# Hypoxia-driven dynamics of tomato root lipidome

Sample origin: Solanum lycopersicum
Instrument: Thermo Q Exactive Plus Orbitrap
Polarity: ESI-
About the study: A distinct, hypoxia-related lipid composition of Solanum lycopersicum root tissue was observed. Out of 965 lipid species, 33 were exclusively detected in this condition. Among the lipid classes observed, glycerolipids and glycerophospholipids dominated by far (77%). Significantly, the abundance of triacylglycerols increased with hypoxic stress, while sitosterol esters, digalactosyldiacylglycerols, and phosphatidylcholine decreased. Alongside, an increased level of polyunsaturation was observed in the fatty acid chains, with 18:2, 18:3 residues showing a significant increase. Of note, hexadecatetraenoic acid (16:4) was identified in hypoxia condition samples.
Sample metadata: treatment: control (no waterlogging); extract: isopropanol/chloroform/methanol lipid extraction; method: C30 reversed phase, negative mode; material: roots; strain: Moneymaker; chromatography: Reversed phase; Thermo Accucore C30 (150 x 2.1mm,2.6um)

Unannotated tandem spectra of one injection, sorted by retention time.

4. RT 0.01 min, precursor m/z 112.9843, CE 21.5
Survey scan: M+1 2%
68.994 / 100,
112.984 / 9

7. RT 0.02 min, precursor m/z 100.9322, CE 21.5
100.932 / 100,
83.930 / 1,
81.025 / 1,
53.008 / 1

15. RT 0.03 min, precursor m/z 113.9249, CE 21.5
68.994 / 100,
69.998 / 84,
113.925 / 30,
58.002 / 6,
69.075 / 5

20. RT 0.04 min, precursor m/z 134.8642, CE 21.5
134.864 / 100,
70.451 / 1

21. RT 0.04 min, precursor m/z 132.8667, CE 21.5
132.867 / 100,
115.919 / 1

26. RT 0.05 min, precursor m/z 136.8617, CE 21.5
136.862 / 100,
93.033 / 2,
92.919 / 1

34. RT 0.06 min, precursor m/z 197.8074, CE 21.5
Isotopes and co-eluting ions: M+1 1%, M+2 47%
197.807 / 100,
162.838 / 25,
160.841 / 10,
103.919 / 2,
153.899 / 1,
123.901 / 1,
141.911 / 1,
61.987 / 1,
169.907 / 1

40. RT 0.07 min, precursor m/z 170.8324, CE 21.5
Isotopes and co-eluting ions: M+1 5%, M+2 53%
170.832 / 100,
126.880 / 71,
127.075 / 7,
70.974 / 2

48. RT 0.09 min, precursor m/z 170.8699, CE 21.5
126.880 / 100,
127.075 / 13,
71.048 / 5,
170.871 / 4,
71.053 / 3

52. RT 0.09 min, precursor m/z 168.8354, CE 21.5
168.835 / 100,
125.096 / 15,
71.071 / 4,
124.885 / 3,
134.864 / 2,
71.049 / 2,
125.059 / 1,
97.064 / 1,
87.921 / 1,
90.936 / 1

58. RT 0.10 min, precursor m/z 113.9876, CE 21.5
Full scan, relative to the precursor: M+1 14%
68.994 / 100,
69.998 / 80,
70.046 / 41,
113.988 / 13,
97.930 / 4,
68.052 / 4,
93.020 / 4

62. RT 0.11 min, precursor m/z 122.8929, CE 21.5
122.893 / 100,
70.602 / 30,
95.771 / 6,
96.165 / 5,
73.135 / 5,
86.385 / 5,
81.631 / 5
